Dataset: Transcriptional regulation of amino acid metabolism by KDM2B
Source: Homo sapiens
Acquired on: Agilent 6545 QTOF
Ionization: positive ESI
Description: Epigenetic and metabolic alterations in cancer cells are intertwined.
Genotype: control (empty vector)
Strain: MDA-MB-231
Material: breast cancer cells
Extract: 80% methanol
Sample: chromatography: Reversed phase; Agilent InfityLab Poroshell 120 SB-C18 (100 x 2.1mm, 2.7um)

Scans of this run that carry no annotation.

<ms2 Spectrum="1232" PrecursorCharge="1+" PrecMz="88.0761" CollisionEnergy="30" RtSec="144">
<mz_values>70.0662 72.9988 88.0763</mz_values>
<intensity_values>25 2 100</intensity_values>
</ms2>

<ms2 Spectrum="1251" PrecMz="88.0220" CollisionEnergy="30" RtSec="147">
<mz_values>69.0708 70.0657 72.9988</mz_values>
<intensity_values>5 100 8</intensity_values>
</ms2>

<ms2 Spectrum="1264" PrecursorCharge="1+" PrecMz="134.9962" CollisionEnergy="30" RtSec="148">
<mz_values>55.9354 84.9605 89.0254 89.9010 91.0552 95.0503 107.0493</mz_values>
<intensity_values>22 67 17 16 39 23 100</intensity_values>
</ms2>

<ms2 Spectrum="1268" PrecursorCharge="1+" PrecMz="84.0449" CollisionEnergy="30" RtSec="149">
<mz_values>55.0553 56.0503 84.0454</mz_values>
<intensity_values>1 20 100</intensity_values>
</ms2>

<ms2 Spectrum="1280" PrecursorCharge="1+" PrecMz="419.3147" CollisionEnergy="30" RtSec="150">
<mz_values>57.0710 71.0863 85.1018 149.0232</mz_values>
<intensity_values>47 100 53 84</intensity_values>
</ms2>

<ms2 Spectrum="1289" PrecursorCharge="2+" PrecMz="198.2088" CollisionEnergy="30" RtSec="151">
<mz_values>57.0705 58.0659 70.6517 72.0452 74.0972 81.0707 83.0862 84.0813 100.0760 111.1177 140.1439 141.1471 143.1548 198.2077 256.2756 257.2785 282.2894</mz_values>
<intensity_values>5 81 10 4 28 6 8 6 9 6 100 9 6 15 52 12 12</intensity_values>
</ms2>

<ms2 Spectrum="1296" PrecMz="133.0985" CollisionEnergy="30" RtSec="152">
<mz_values>50.2257 58.7651 62.2585 69.0707 78.8381 86.0970 87.1006</mz_values>
<intensity_values>5 4 4 14 4 100 18</intensity_values>
</ms2>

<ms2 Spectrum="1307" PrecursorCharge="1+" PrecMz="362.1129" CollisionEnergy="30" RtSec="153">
<mz_values>86.0969 132.1019 156.0668 158.0263 162.0920 201.0686 208.0973 209.1002 215.0846 226.1118 232.0266 244.0639 258.1022 271.1123 289.1226 315.0995 316.0999 317.1156</mz_values>
<intensity_values>47 13 9 18 35 9 46 10 14 71 100 19 24 10 9 69 24 37</intensity_values>
</ms2>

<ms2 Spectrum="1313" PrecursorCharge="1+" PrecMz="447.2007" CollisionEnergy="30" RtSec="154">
<mz_values>86.0968 132.1019 144.9702 158.0268 173.0143 184.0297 191.0233 201.0686 215.0844 226.1119 227.1151 258.1024 271.1123 289.1233 299.1062 316.1213 317.1150 334.1276</mz_values>
<intensity_values>20 9 7 18 7 6 9 12 23 95 9 28 8 15 14 12 100 9</intensity_values>
</ms2>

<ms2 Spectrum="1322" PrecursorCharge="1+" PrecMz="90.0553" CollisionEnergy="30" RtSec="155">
<mz_values>57.0345 58.0660 60.0452 70.0662 71.0693 72.0818 72.9379</mz_values>
<intensity_values>5 5 8 8 18 100 13</intensity_values>
</ms2>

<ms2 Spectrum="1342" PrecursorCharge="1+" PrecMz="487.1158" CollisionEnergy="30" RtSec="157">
<mz_values>76.0225 152.0375 162.0215 179.0493 184.0605 187.0547 197.0598 205.0643 233.0596 241.0654 245.0584 269.0579 281.0832 308.0899 309.0761 366.0772 384.0875 412.0838</mz_values>
<intensity_values>7 100 12 31 5 5 9 11 41 5 5 7 4 13 36 4 30 12</intensity_values>
</ms2>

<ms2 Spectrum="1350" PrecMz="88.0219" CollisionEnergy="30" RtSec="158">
<mz_values>69.0708 70.0657 72.9989</mz_values>
<intensity_values>4 100 7</intensity_values>
</ms2>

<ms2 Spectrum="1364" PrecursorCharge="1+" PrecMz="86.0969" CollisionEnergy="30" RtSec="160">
<mz_values>56.0502 57.0583 58.0660 69.0708 86.0970</mz_values>
<intensity_values>4 17 7 78 100</intensity_values>
</ms2>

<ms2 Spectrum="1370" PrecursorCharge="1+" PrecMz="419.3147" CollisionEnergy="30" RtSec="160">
<mz_values>57.0709 71.0863 85.1017 149.0231</mz_values>
<intensity_values>44 100 56 86</intensity_values>
</ms2>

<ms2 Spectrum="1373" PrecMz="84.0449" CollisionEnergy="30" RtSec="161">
<mz_values>55.0551 56.0503 84.0455</mz_values>
<intensity_values>2 19 100</intensity_values>
</ms2>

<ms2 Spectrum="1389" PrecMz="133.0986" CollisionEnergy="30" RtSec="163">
<mz_values>61.0727 86.0972 87.1006</mz_values>
<intensity_values>9 100 28</intensity_values>
</ms2>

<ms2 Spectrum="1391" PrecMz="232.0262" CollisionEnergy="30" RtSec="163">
<mz_values>84.0455 86.0969 114.0380 130.0326 188.0361 204.0314 232.0269</mz_values>
<intensity_values>4 100 4 9 11 7 10</intensity_values>
</ms2>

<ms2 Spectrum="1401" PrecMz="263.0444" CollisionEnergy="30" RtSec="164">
<mz_values>86.0970 132.1018 158.0267</mz_values>
<intensity_values>97 100 5</intensity_values>
</ms2>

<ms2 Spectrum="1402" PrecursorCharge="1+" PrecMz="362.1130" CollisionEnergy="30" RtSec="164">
<mz_values>86.0971 132.1019 158.0264 162.0923 208.0973 212.0360 215.0487 226.1116 230.0487 232.0269 245.0584 258.1031 258.9846 289.1226 291.0626 315.0982 316.1160 317.1155</mz_values>
<intensity_values>46 15 29 15 16 27 15 82 18 100 18 27 32 18 16 20 15 43</intensity_values>
</ms2>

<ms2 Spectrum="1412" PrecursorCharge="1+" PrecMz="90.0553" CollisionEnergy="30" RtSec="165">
<mz_values>60.0452 71.0693 72.0817 72.9379</mz_values>
<intensity_values>10 14 100 6</intensity_values>
</ms2>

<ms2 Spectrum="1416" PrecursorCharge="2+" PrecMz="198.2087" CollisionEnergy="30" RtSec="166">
<mz_values>58.0660 69.0707 72.8676 74.0971 81.0700 83.0862 95.0863 100.0760 111.1177 138.0668 140.1441 141.1471 143.1548 180.0766 198.2084 256.2754 257.2785 282.2894</mz_values>
<intensity_values>100 7 5 41 9 6 6 10 5 29 91 10 7 23 23 77 9 9</intensity_values>
</ms2>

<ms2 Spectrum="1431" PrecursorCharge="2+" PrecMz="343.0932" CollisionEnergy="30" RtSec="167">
<mz_values>70.3614 74.0070 76.0400 84.0454 90.0556 130.0494 156.0647 177.0329 179.0494 231.0447 235.0224 243.0442 257.0790 290.0527 291.0674 355.0779 380.1133 463.1007</mz_values>
<intensity_values>23 9 32 100 13 98 65 27 16 18 14 32 12 8 8 20 23 8</intensity_values>
</ms2>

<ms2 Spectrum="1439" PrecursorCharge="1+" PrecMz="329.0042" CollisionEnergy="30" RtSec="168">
<mz_values>70.0168 98.9844 174.9924</mz_values>
<intensity_values>7 100 11</intensity_values>
</ms2>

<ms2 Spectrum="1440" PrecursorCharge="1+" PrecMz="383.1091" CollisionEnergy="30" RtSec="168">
<mz_values>76.0225 78.0180 84.0448 130.0495 132.0284 148.0428 149.0464 150.0375 151.0417 164.0170 178.0326 179.0499 181.0439 233.0596 234.0617 235.0547 236.0568 247.0559</mz_values>
<intensity_values>16 29 20 17 26 36 12 80 11 21 12 9 18 25 17 100 24 8</intensity_values>
</ms2>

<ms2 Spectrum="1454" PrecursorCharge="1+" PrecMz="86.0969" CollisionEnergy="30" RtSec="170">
<mz_values>57.0582 58.0664 69.0709</mz_values>
<intensity_values>10 24 100</intensity_values>
</ms2>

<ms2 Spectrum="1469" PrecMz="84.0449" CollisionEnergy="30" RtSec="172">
<mz_values>55.0552 56.0503 71.9525 84.0455</mz_values>
<intensity_values>1 20 1 100</intensity_values>
</ms2>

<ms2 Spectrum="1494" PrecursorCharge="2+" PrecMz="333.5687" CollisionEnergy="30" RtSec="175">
<mz_values>97.0293 108.0446 125.0715 136.0625 137.0660 203.0819 216.0271 221.0924 232.0830 301.0573 302.0408 303.0439 320.0540 330.0581 338.0605 348.0695</mz_values>
<intensity_values>14 5 7 100 4 4 8 5 12 6 28 6 33 4 6 7</intensity_values>
</ms2>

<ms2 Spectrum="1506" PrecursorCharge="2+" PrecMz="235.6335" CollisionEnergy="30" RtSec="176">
<mz_values>70.0658 84.0813 116.0711 129.1025 179.1062 190.1225 207.0309 227.1021 235.6353 240.1350 355.1985 373.2081</mz_values>
<intensity_values>100 5 14 33 10 4 5 8 8 27 4 5</intensity_values>
</ms2>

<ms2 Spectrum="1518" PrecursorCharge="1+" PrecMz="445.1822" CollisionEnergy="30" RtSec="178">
<mz_values>137.0462 160.0757 177.1021</mz_values>
<intensity_values>100 47 5</intensity_values>
</ms2>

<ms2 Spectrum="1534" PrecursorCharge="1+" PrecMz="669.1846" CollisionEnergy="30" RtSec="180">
<mz_values>76.0225 84.0455 156.0649 162.0213 170.0273 179.0493 205.0636 231.0815 232.0774 233.0596 245.0584 259.0764 287.0676 291.0626 298.0870 308.0946 334.1040 344.0948</mz_values>
<intensity_values>10 11 100 19 6 74 13 14 7 39 10 22 18 9 6 6 45 23</intensity_values>
</ms2>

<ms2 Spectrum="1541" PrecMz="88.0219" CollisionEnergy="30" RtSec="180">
<mz_values>69.0709 70.0657 72.9989</mz_values>
<intensity_values>5 100 7</intensity_values>
</ms2>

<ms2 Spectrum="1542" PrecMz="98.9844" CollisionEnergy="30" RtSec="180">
<mz_values>53.0394 55.0184 56.0502 70.0662 71.0499 81.0707 82.0297 83.0137 95.0142 98.9845</mz_values>
<intensity_values>1 1 1 1 6 2 2 1 1 100</intensity_values>
</ms2>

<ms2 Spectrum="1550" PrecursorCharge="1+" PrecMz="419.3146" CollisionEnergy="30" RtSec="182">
<mz_values>57.0710 71.0864 85.1018 149.0232</mz_values>
<intensity_values>45 100 56 83</intensity_values>
</ms2>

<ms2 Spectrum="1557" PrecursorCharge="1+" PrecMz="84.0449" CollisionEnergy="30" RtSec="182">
<mz_values>55.0552 56.0503 84.0454</mz_values>
<intensity_values>1 20 100</intensity_values>
</ms2>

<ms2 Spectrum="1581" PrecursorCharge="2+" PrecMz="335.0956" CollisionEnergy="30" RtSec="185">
<mz_values>70.0490 76.0224 84.0453 142.0324 144.0115 156.0648 157.0703 162.0216 170.0273 179.0491 205.0632 233.0596 245.0584 259.0767 298.0863 316.0947 344.0883 416.1095</mz_values>
<intensity_values>20 86 57 13 12 100 10 48 13 43 19 11 16 10 23 15 16 12</intensity_values>
</ms2>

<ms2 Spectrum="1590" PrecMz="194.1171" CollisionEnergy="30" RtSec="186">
<mz_values>58.0660 76.0225 89.9406 105.0012 105.9348 107.9508 122.0277 125.9608 130.0328 135.0445 148.0428 176.0383 194.1178</mz_values>
<intensity_values>7 62 17 13 4 11 100 4 14 13 64 8 76</intensity_values>
</ms2>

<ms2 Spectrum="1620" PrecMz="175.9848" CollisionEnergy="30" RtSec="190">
<mz_values>76.0224 88.0222 89.0255 114.9571 115.9643 116.9718 117.9800 130.0326 131.0361 132.9671</mz_values>
<intensity_values>9 100 5 14 7 6 12 89 5 6</intensity_values>
</ms2>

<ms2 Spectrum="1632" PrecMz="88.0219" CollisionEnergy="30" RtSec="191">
<mz_values>69.0707 70.0657 72.9988</mz_values>
<intensity_values>6 100 8</intensity_values>
</ms2>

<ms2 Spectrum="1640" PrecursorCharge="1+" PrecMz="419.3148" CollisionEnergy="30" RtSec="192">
<mz_values>57.0710 71.0863 85.1018 149.0232 179.0489</mz_values>
<intensity_values>44 100 54 77 5</intensity_values>
</ms2>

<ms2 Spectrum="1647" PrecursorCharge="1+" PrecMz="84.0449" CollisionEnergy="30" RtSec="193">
<mz_values>55.0553 56.0503 84.0447</mz_values>
<intensity_values>1 21 100</intensity_values>
</ms2>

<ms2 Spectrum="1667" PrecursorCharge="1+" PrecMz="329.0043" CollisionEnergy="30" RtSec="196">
<mz_values>70.0658 98.9846 116.0711 174.9933 176.9904 185.0926 213.0888</mz_values>
<intensity_values>16 100 5 11 5 26 9</intensity_values>
</ms2>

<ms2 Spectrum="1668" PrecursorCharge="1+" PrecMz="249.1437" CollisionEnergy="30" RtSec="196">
<mz_values>53.9767 54.9863 130.0492 136.9823 148.0616 157.0890 161.0967 193.1214 204.1401</mz_values>
<intensity_values>13 13 100 15 40 15 38 17 31</intensity_values>
</ms2>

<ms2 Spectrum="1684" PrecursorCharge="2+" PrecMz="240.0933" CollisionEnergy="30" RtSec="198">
<mz_values>69.7309 76.0402 84.0447 98.0967 130.0492 134.0617 144.1017 157.0647 162.0215 162.5733 163.0750 179.0498 182.0824 185.5760 208.5793 209.0802 233.0596 286.1209</mz_values>
<intensity_values>24 17 52 70 25 14 100 15 17 17 17 25 15 78 35 14 16 17</intensity_values>
</ms2>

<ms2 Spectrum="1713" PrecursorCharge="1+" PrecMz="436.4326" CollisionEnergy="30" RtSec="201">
<mz_values>57.0709 61.0112 71.0863 75.0270 77.0057 85.1018 93.0376 95.0169 99.0630 105.0737 117.0737 119.0890 131.0896 135.0833 149.0233 283.2816 301.2903 357.3543</mz_values>
<intensity_values>78 18 100 54 29 79 50 14 17 22 82 15 25 24 18 31 22 19</intensity_values>
</ms2>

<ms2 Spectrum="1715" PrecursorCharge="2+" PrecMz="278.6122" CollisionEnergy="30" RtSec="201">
<mz_values>57.0709 69.7127 76.0401 84.0453 122.0713 130.0506 136.9580 149.0227 154.0869 205.5779 223.0762 234.3711 236.1714 249.1354 251.0720 324.1501 325.1320 427.1778</mz_values>
<intensity_values>16 44 15 73 29 60 10 100 12 15 27 10 12 39 20 14 13 24</intensity_values>
</ms2>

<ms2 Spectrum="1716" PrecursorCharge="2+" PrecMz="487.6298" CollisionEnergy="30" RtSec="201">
<mz_values>74.0064 76.0225 84.0447 112.0759 130.0507 136.0622 156.0668 162.0218 177.0326 179.0490 189.0332 231.0447 233.0594 282.5730 302.0397 308.0894 355.0712 514.0533</mz_values>
<intensity_values>22 32 33 29 77 45 42 59 71 100 45 39 92 25 49 23 46 19</intensity_values>
</ms2>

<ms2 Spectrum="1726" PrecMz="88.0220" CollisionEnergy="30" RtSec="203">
<mz_values>69.0708 70.0662 72.9988</mz_values>
<intensity_values>5 100 8</intensity_values>
</ms2>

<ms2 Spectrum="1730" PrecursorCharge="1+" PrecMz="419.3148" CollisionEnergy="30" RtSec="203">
<mz_values>57.0710 71.0863 85.1018 149.0232</mz_values>
<intensity_values>47 100 55 82</intensity_values>
</ms2>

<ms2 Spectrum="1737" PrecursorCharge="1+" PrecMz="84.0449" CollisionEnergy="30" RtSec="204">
<mz_values>55.0552 56.0503 84.0447</mz_values>
<intensity_values>1 19 100</intensity_values>
</ms2>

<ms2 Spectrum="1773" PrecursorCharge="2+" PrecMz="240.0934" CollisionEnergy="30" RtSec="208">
<mz_values>69.7309 72.0818 76.0399 84.0454 98.0965 130.0494 134.0620 144.1015 162.0219 162.5724 163.0754 179.0490 185.5757 208.5789 217.0904 233.0596 286.1201 308.0894</mz_values>
<intensity_values>22 14 22 55 81 31 18 100 25 25 13 43 64 50 23 17 14 12</intensity_values>
</ms2>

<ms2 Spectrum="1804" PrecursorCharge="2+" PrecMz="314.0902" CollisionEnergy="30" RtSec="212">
<mz_values>57.0709 69.7276 71.0863 76.0401 84.0454 90.0556 91.0552 117.0726 130.0508 177.0328 179.0494 191.0483 231.0442 235.0224 243.0443 267.1179 322.1062 369.0917</mz_values>
<intensity_values>9 19 11 10 93 30 11 9 100 13 9 18 56 12 11 9 10 12</intensity_values>
</ms2>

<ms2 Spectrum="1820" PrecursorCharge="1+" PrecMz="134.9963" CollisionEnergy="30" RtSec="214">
<mz_values>69.8950 84.9606 88.1006 91.0552 95.0494 98.0976 104.9492 107.0502</mz_values>
<intensity_values>100 87 14 22 33 19 18 69</intensity_values>
</ms2>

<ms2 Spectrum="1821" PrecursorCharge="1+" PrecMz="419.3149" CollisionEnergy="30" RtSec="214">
<mz_values>57.0709 71.0863 85.1018 149.0231 150.0273 167.0331</mz_values>
<intensity_values>44 100 50 82 4 4</intensity_values>
</ms2>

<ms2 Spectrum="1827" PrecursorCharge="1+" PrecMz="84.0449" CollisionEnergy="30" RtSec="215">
<mz_values>55.0551 56.0503 84.0455</mz_values>
<intensity_values>1 20 100</intensity_values>
</ms2>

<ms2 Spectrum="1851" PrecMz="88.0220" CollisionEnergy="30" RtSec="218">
<mz_values>69.0707 70.0657 72.9988</mz_values>
<intensity_values>6 100 8</intensity_values>
</ms2>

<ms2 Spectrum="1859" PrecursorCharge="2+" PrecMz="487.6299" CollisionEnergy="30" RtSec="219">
<mz_values>69.6404 74.0064 76.0225 84.0447 112.0759 130.0496 156.0650 162.0219 177.0328 179.0497 189.0332 231.0447 233.0584 282.5730 320.0871 334.1044 344.0944 355.0715</mz_values>
<intensity_values>89 35 28 56 44 100 40 56 58 95 49 53 81 43 26 35 22 41</intensity_values>
</ms2>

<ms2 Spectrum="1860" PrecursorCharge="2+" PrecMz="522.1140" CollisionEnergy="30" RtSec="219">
<mz_values>104.2925 136.0622 137.0660 139.5872 149.5908 165.6940 179.0494 208.4793 308.0895 318.0384 348.0695 402.2332 428.0421 800.7033</mz_values>
<intensity_values>5 100 6 4 4 4 10 5 6 6 15 5 26 5</intensity_values>
</ms2>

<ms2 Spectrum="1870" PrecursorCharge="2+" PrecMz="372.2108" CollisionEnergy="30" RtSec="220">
<mz_values>57.0710 60.0567 61.0112 70.0657 71.0862 75.0271 85.1018 93.0368 112.0872 117.0737 175.1182 225.1695 357.2282 363.6967 372.2117 474.2331 569.3008 587.3182</mz_values>
<intensity_values>34 37 13 70 50 24 28 17 19 30 80 18 17 29 100 20 26 21</intensity_values>
</ms2>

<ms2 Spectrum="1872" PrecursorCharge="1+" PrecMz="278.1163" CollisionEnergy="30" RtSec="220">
<mz_values>57.0709 70.0662 72.9255 120.0813 149.0233 169.0621 212.1237 215.0487 223.0762 226.8977 232.9247 233.8174 234.8824 235.1683 248.2511 261.1856</mz_values>
<intensity_values>18 65 17 43 71 18 19 25 36 18 19 20 18 100 17 17</intensity_values>
</ms2>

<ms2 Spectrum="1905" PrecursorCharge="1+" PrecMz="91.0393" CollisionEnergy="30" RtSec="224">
<mz_values>59.0309 60.9602 65.0390 70.0657 72.0818 72.9379</mz_values>
<intensity_values>8 5 7 5 100 18</intensity_values>
</ms2>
